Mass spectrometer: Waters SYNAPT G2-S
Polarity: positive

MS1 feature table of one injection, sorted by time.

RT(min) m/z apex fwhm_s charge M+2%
7.71 280.263 4.7e2 10 - -
7.75 732.544 7.7e2 5 1 -
7.75 346.310 5.7e2 7 - -
7.75 334.235 4.9e2 9 - -
7.76 494.323 4.1e3 3 - -
7.76 823.314 3.6e3 3 - -
7.76 839.289 3.1e3 3 - -
7.76 242.285 6.3e2 5 - -
7.78 818.358 2.4e3 5 1 -
7.80 640.343 8.8e2 7 - -
7.83 337.274 1.4e3 4 - -
7.83 332.332 1.1e3 8 - -
7.83 124.087 4.2e2 6 - -
7.83 357.213 4.0e2 7 - -
7.84 542.319 1.3e3 3 - -
7.84 184.073 7.4e2 4 - -
7.86 343.332 5.1e2 5 - -
7.88 320.255 5.6e2 4 - -
7.90 568.339 3.1e3 5 - -
7.90 435.209 6.9e2 6 - -
7.90 263.236 4.0e2 5 - -
7.91 255.280 7.1e2 6 - -
7.93 318.240 3.4e3 3 1 -
7.93 337.274 1.8e3 4 - -
7.93 334.214 1.1e3 4 - -
7.93 279.232 8.8e2 4 1 -
7.95 104.107 1.8e3 6 - -
7.95 790.589 6.3e2 5 - -
7.96 314.284 1.4e3 4 - -
7.96 388.342 5.8e2 3 - -
7.96 119.086 5.3e2 5 - -
8.00 374.341 7.4e2 7 - -
8.00 287.198 5.3e2 4 - -
8.02 318.241 1.9e3 5 - -
8.02 413.267 4.2e2 5 - -
8.03 413.136 7.5e2 11 1 -
8.05 212.238 1.4e3 5 - -
8.05 119.086 9.3e2 5 - -
8.07 296.295 3.4e3 6 - -
8.07 357.170 5.5e2 7 - -
8.07 322.271 5.1e2 12 - -
8.07 397.162 5.0e2 25 - -
8.10 325.211 4.8e2 7 - -
8.10 480.345 4.0e2 10 - -
8.11 381.109 3.3e3 5 1 -
8.11 163.075 1.3e3 5 - -
8.11 631.390 6.4e2 5 - -
8.11 279.233 4.6e2 4 - -
8.11 653.406 4.6e2 6 - -
8.13 314.342 2.1e3 3 - -
8.13 335.219 1.6e3 8 1 -
8.13 577.203 1.3e3 3 - -
8.15 269.208 2.2e3 5 - -
8.15 565.352 9.1e2 4 2 -
8.15 351.193 8.5e2 9 - -
8.15 543.340 7.4e2 6 - -
8.15 230.250 4.7e2 8 - -
8.15 282.279 4.6e2 8 - -
8.16 240.269 7.7e3 3 1 -
8.16 437.206 6.8e3 4 - -
8.16 299.161 3.8e3 3 - -
8.16 429.282 1.8e3 6 1 -
8.16 313.274 9.8e2 4 - -
8.16 820.552 8.7e2 9 1 -
8.16 521.327 7.4e2 4 2 -
8.16 753.434 4.2e2 9 1 -
8.16 671.452 4.2e2 10 1 -
8.18 732.509 5.0e3 7 1 10
8.18 395.206 4.6e3 3 - -
8.18 283.263 3.0e3 5 1 -
8.18 776.536 2.9e3 7 1 11
8.18 484.253 2.9e3 3 - -
8.18 820.564 1.4e3 5 1 -
8.18 467.227 8.9e2 5 - -
8.18 445.260 7.5e2 12 - -
8.18 864.588 7.2e2 4 1 -
8.20 473.308 7.0e3 4 1 -
8.20 227.201 4.1e3 9 1 -
8.20 489.282 2.9e3 4 1 -
8.20 149.024 2.8e3 3 - -
8.20 451.326 2.1e3 4 - -
8.20 665.387 1.5e3 8 1 14
8.20 353.101 1.3e3 3 - -
8.20 649.412 1.1e3 8 1 -
8.20 709.414 1.0e3 8 1 -
8.20 535.297 9.4e2 6 - -
8.20 671.458 6.8e2 7 1 -
8.20 345.264 6.5e2 5 - -
8.20 337.132 6.3e2 4 - -
8.20 848.514 6.3e2 7 - -
8.20 468.354 5.5e2 12 - -
8.20 797.466 4.8e2 4 - -
8.22 495.353 7.7e3 4 - -
8.22 533.308 6.8e3 4 1 8
8.22 512.378 4.5e3 8 1 -
8.22 286.311 3.1e3 6 1 -
8.22 621.360 2.6e3 8 1 14
8.22 605.387 2.2e3 6 1 -
8.22 627.431 1.3e3 7 1 -
8.22 962.417 6.4e2 7 - -
8.22 693.438 5.5e2 7 1 -
8.23 539.378 6.9e3 6 1 4
8.23 561.360 6.9e3 5 1 -
8.23 577.334 4.6e3 6 1 -
8.23 583.404 3.1e3 6 1 7
8.23 341.315 9.3e2 3 - -
8.23 277.216 5.3e2 14 - -
8.25 400.342 1.7e3 3 - -
8.27 372.347 6.8e3 5 1 -
8.27 301.141 5.8e3 4 1 -
8.27 317.115 8.7e2 7 - -
8.30 304.300 9.9e2 7 - -
8.30 457.363 4.6e2 7 - -
8.32 544.337 2.3e3 3 - -
8.32 320.256 1.4e3 5 - -
8.32 560.311 1.0e3 4 1 -
8.32 336.230 5.1e2 10 - -
8.34 428.373 9.6e2 10 1 19
8.34 104.108 5.4e2 6 - -
8.36 504.343 1.7e3 4 - -
8.36 279.232 7.6e2 7 - -
8.36 565.384 4.1e2 7 - -
8.38 416.373 1.6e3 5 - -
8.38 378.261 8.0e2 6 - -
8.40 349.234 4.5e2 7 - -
8.42 358.368 2.7e3 5 - -
8.42 614.447 1.9e3 3 - -
8.43 570.421 3.2e3 3 - -
8.43 240.269 5.2e2 9 - -
8.45 482.365 2.5e3 4 - -
8.45 355.243 1.6e3 3 - -
8.45 369.384 1.2e3 3 1 -
8.45 506.360 8.4e2 3 - -
8.45 314.341 5.9e2 4 - -
8.47 508.376 4.9e3 4 1 -
8.47 227.201 4.4e3 4 - -
8.47 283.225 2.1e3 3 - -
8.47 228.232 1.7e3 8 - -
8.47 399.273 9.3e2 4 - -
8.47 600.468 4.9e2 11 - -
8.47 499.406 4.5e2 4 - -
8.47 766.529 4.1e2 7 - -
8.48 597.082 4.2e3 4 - -
8.48 613.058 2.7e3 4 - -
8.48 592.128 2.5e3 3 1 -
8.48 575.101 2.3e3 4 - -
8.48 327.251 7.7e2 5 - -
8.48 512.416 5.2e2 14 - -
8.48 722.500 5.0e2 3 - -
8.50 634.452 2.1e3 4 1 -
8.50 678.477 1.5e3 6 - -
8.50 642.443 6.1e2 6 1 -
8.50 686.467 6.1e2 7 1 -
8.50 730.490 4.3e2 9 - -
8.52 590.427 3.7e3 4 1 -
8.52 313.214 1.4e3 5 1 -
8.52 329.186 5.6e2 4 - -
8.52 598.417 4.1e2 7 1 -
8.54 546.400 3.6e3 4 1 -
8.54 268.300 1.6e3 3 - -
8.54 347.199 9.1e2 3 - -
8.54 485.347 6.0e2 7 - -
8.54 291.230 5.7e2 7 - -
8.54 365.133 5.3e2 10 - -
8.55 331.224 2.7e3 5 1 -
8.55 502.373 2.4e3 5 1 -
8.55 458.346 1.8e3 4 - -
8.55 441.320 1.2e3 5 - -
8.55 375.250 1.2e3 4 - -
8.55 391.225 8.1e2 4 - -
8.55 271.154 5.8e2 7 - -
8.55 227.128 4.9e2 4 - -
8.55 419.278 4.4e2 8 - -
8.57 566.381 3.7e3 6 - -
8.57 614.482 1.2e3 8 - -
8.57 397.296 5.8e2 8 - -
8.57 810.425 4.2e2 42 1 90
8.57 194.118 4.1e2 15 - -
8.59 311.295 1.6e3 5 - -
8.59 282.279 1.3e3 9 - -
8.59 312.298 5.9e2 5 - -
8.60 309.204 8.3e2 7 - -
8.63 363.251 1.8e3 6 1 -
8.63 369.346 1.2e3 5 - -
8.63 379.225 8.9e2 6 1 -
8.63 551.351 5.3e2 5 - -
8.65 350.267 2.0e3 9 - -
8.65 428.373 1.0e3 6 1 -
8.65 366.241 7.7e2 6 - -
8.65 812.445 4.1e2 12 - -
8.67 400.378 4.0e3 3 1 -
8.67 592.396 5.6e2 4 - -
8.68 297.240 2.8e3 5 - -
8.68 565.390 4.5e2 10 - -
8.70 732.545 3.5e3 3 - -
8.70 776.571 2.0e3 4 - -
8.70 228.232 7.3e2 5 - -
8.70 311.126 5.4e2 12 - -
8.72 688.518 4.0e3 4 1 -
8.72 326.378 8.5e2 7 1 -
8.72 571.462 5.2e2 9 - -
8.72 283.263 4.4e2 23 - -
8.72 443.335 4.1e2 6 - -
8.74 600.467 7.8e3 3 1 -
8.74 644.494 6.0e3 3 1 -
8.74 311.257 1.1e3 8 - -
8.74 305.245 6.5e2 20 - -
8.74 669.500 4.4e2 5 - -
8.75 672.524 1.5e3 5 1 -
8.75 383.363 9.2e2 4 - -
8.75 444.404 7.9e2 4 - -
8.75 540.414 5.4e2 3 - -
8.75 482.361 3.9e2 7 - -
8.77 451.363 6.3e3 3 - -
8.77 483.408 7.2e2 17 - -
8.77 618.420 6.5e2 3 - -
8.77 547.357 4.0e2 5 - -
8.79 297.240 7.9e3 4 1 -
8.79 424.363 6.7e3 4 - -
8.79 341.266 6.1e3 4 - -
8.79 319.285 4.3e3 3 - -
8.79 357.240 3.2e3 4 - -
8.79 151.097 2.8e3 4 - -
8.79 133.086 2.2e3 4 - -
8.79 195.123 1.6e3 4 - -
8.79 429.319 1.5e3 8 - -
8.79 445.292 1.3e3 4 - -
8.79 438.379 1.1e3 14 - -
8.79 401.265 1.1e3 4 - -
8.79 313.214 1.1e3 4 - -
8.79 737.262 9.4e2 7 1 -
8.79 311.253 7.9e2 6 - -
8.79 445.235 7.9e2 7 - -
8.79 177.112 6.9e2 4 - -
8.79 380.337 6.1e2 4 - -
8.82 399.214 4.9e2 7 - -
8.84 132.102 4.7e2 3 - -
8.86 367.246 1.0e3 4 - -
8.86 442.315 6.5e2 5 - -
8.86 241.069 5.3e2 4 - -
8.86 886.609 5.2e2 4 - -
8.90 427.245 1.7e3 5 1 31
8.90 443.219 1.2e3 6 - -
8.90 754.529 1.1e3 6 1 -
8.90 798.557 7.5e2 6 - -
8.90 337.273 5.0e2 19 - -
8.92 711.511 4.4e2 6 - -
8.94 327.230 1.6e3 6 - -
8.94 730.566 1.4e3 5 1 -
8.94 812.575 8.4e2 7 1 -
8.94 768.547 6.5e2 11 1 -
8.94 666.477 5.7e2 6 - -
8.94 584.478 5.7e2 8 - -
8.94 878.642 4.8e2 13 - -
8.95 724.515 1.1e3 5 1 -
8.95 834.613 8.3e2 4 - -
8.95 171.149 6.8e2 41 - -
8.95 350.256 6.7e2 20 - -
8.95 133.064 6.6e2 5 - -
8.97 790.588 1.3e3 5 1 -
8.97 680.493 1.2e3 9 1 -
8.97 533.308 5.3e2 16 - -
8.97 297.145 4.3e2 21 - -
8.97 553.369 4.0e2 6 - -
8.99 668.618 3.5e3 12 1 13
8.99 702.535 2.8e3 4 1 -
8.99 312.259 1.5e3 10 - -
8.99 746.561 1.3e3 4 1 -
8.99 636.469 1.0e3 7 1 -
8.99 724.529 4.9e2 9 - -
8.99 592.445 4.1e2 7 - -
9.01 658.508 4.0e3 4 1 -
9.01 397.378 2.1e3 5 1 -
9.01 399.250 6.3e2 10 - -
9.01 578.437 5.7e2 6 - -
9.01 365.139 4.6e2 8 - -
9.02 614.484 4.5e3 5 1 -
9.02 570.457 4.4e3 4 1 -
9.02 256.263 4.2e3 4 - -
9.02 340.394 2.0e3 4 - -
9.02 437.289 7.0e2 8 - -
9.02 638.386 6.0e2 10 - -
9.02 554.425 4.2e2 12 - -
9.04 526.431 7.7e3 4 1 -
9.04 509.403 7.4e2 5 - -
9.04 371.126 6.0e2 10 - -
9.04 391.283 4.0e2 7 - -
9.06 438.379 5.0e3 3 1 -
9.06 465.379 3.0e3 4 - -
9.06 337.235 2.8e3 3 - -
9.06 917.393 2.4e3 3 - -
9.06 355.282 1.8e3 5 1 -
9.06 171.138 1.2e3 5 - -
9.06 459.306 1.1e3 6 - -
9.06 399.307 8.9e2 7 - -
9.06 865.672 8.1e2 13 - -
9.06 952.728 6.6e2 31 1 -
9.06 239.148 5.6e2 27 - -
9.06 642.515 5.3e2 9 - -
9.06 809.612 4.1e2 12 - -
9.07 725.256 2.2e3 3 - -
9.07 333.300 1.8e3 5 - -
9.07 151.097 1.7e3 5 - -
9.07 371.256 1.6e3 4 - -
9.07 453.259 6.5e2 9 - -
9.07 443.331 4.6e2 9 - -
9.09 270.279 6.5e3 3 - -
9.09 788.608 1.6e3 4 1 -
9.09 282.278 1.2e3 7 - -
9.09 480.330 1.0e3 4 - -
9.09 517.336 5.9e2 17 - -
9.09 457.268 5.2e2 8 - -
9.11 279.093 2.0e3 21 1 -
9.11 429.260 8.1e2 9 - -
9.11 386.398 6.3e2 3 - -
9.11 510.399 6.0e2 10 - -
9.11 484.254 5.7e2 18 - -
9.11 194.118 4.1e2 10 - -
9.11 820.640 4.1e2 6 - -
9.11 439.425 4.0e2 8 - -
9.13 814.576 1.7e3 9 1 -
9.13 415.153 9.9e2 7 - -
9.13 544.457 9.7e2 9 - -
9.13 830.547 9.4e2 6 - -
9.13 325.213 9.2e2 7 - -
9.13 236.168 7.1e2 10 - -
9.13 411.394 6.8e2 9 - -
9.13 327.252 5.9e2 12 - -
9.13 399.178 5.8e2 8 - -
9.13 794.624 5.1e2 10 - -
9.13 149.024 4.3e2 12 - -
9.14 376.319 6.3e2 5 - -
9.14 399.251 6.0e2 6 - -
9.14 607.456 5.9e2 4 - -
9.14 466.376 4.8e2 12 - -
9.14 795.634 4.5e2 5 - -
9.17 864.676 2.3e3 22 1 -
9.17 521.381 1.9e3 30 - -
9.17 908.701 1.5e3 26 1 26
9.17 638.607 1.2e3 8 1 -
9.17 556.405 1.2e3 86 - -
9.17 445.263 1.1e3 36 - -
9.17 732.504 9.8e2 16 - -
9.17 422.350 7.3e2 10 - -
9.17 550.420 6.5e2 10 - -
9.17 357.240 6.4e2 11 - -
9.17 575.243 5.5e2 17 1 -
9.17 337.105 4.8e2 76 - -
9.17 803.650 4.6e2 10 - -
9.17 882.688 4.4e2 26 - -
9.17 414.269 4.4e2 21 - -
9.17 717.563 4.3e2 32 1 -
9.17 469.328 4.2e2 22 - -
9.19 325.272 3.2e3 5 - -
9.19 458.471 1.4e3 3 - -
9.19 319.285 1.4e3 9 1 -
9.19 838.662 8.8e2 27 1 -
9.19 821.648 7.1e2 14 1 -
9.19 823.312 6.8e2 13 - -
9.19 591.217 6.6e2 29 - -
9.19 688.522 5.8e2 10 - -
9.19 451.327 5.7e2 11 - -
9.19 876.624 5.6e2 4 1 -
9.19 738.571 4.4e2 18 - -
9.19 383.316 4.2e2 14 - -
9.19 694.540 4.1e2 28 - -
9.21 644.493 1.3e3 8 1 -
9.21 575.103 8.5e2 12 - -
9.21 503.203 8.0e2 9 - -
9.21 459.178 7.1e2 7 - -
9.21 577.336 5.8e2 19 - -
9.21 421.227 5.6e2 8 - -
9.21 355.071 5.2e2 7 - -
9.21 839.661 5.2e2 35 - -
9.22 744.547 2.2e3 8 1 -
9.22 788.571 2.1e3 6 1 -
9.22 832.599 1.1e3 6 - -
9.22 805.612 1.1e3 3 - -
9.22 424.283 8.2e2 7 - -
9.22 380.337 7.0e2 9 - -
9.22 373.120 6.5e2 10 - -
9.22 357.147 5.8e2 11 - -
9.22 473.308 5.1e2 41 - -
9.22 816.585 5.0e2 16 - -
9.22 795.645 4.8e2 9 - -
9.22 694.633 4.8e2 30 - -
9.22 508.359 4.6e2 10 - -
9.24 760.577 3.8e3 6 1 -
9.24 363.310 2.1e3 9 1 -
9.24 600.467 1.5e3 9 1 -
9.24 657.493 1.1e3 5 - -
9.24 381.276 1.1e3 5 - -
9.24 859.611 8.6e2 7 1 -
9.24 441.321 7.5e2 4 - -
9.24 397.252 7.0e2 4 - -
9.24 341.265 6.7e2 12 - -
9.24 563.205 5.3e2 6 - -
9.24 557.407 4.8e2 21 - -
9.24 457.292 4.3e2 21 - -
9.24 385.291 4.0e2 7 - -
